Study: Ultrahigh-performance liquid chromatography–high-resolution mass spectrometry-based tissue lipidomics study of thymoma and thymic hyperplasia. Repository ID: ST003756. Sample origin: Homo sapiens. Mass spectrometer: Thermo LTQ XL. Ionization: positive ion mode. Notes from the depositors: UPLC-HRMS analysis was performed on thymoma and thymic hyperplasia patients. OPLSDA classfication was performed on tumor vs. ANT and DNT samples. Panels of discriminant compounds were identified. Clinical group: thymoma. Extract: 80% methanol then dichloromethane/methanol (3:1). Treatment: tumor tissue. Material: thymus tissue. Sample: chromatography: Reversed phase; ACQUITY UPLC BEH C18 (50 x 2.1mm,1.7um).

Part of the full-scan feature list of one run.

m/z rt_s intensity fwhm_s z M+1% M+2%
826.550 355 2.1e4 8 2 62 -
599.482 355 1.5e4 12 - - -
808.546 356 8.7e4 8 - - -
783.540 356 5.2e4 6 - - -
844.523 356 4.7e4 9 - - -
848.614 356 4.7e4 9 1 49 -
200.032 356 3.5e4 7 - - -
201.645 356 2.9e4 11 - - -
743.533 356 1.9e4 13 - - -
422.435 356 1.9e4 10 - - -
847.542 356 1.7e4 12 - - -
808.556 357 7.9e4 12 - - -
791.562 357 6.3e4 11 - - -
807.639 357 1.9e4 8 - - -
330.337 357 1.6e4 20 - - -
854.565 358 3.7e4 10 - - -
820.582 358 3.2e4 12 - - -
714.543 358 2.6e4 11 1 50 -
806.455 358 2.4e4 10 1 55 -
806.686 358 2.2e4 8 - - -
782.680 358 2.1e4 6 - - -
782.482 358 2.1e4 5 - - -
745.577 358 1.7e4 4 - - -
716.559 358 3.4e4 15 1 56 -
746.512 358 3.3e4 11 1 59 -
810.612 358 3.0e4 9 - - -
806.658 358 1.7e4 7 - - -
790.559 359 1.4e5 11 - - -
790.538 359 6.1e4 10 1 44 -
722.512 359 4.3e4 11 1 46 -
782.639 359 3.2e4 5 - - -
691.575 359 2.8e4 7 1 46 -
783.508 359 1.7e4 5 - - -
1024.675 361 5.8e4 9 1 65 20
767.688 361 2.3e4 12 - - -
870.540 361 1.7e4 12 - - -
811.611 361 1.6e4 6 - - -
102.091 362 6.9e4 262 - - -
832.552 362 2.8e4 11 1 50 -
884.614 362 2.7e4 16 - - -
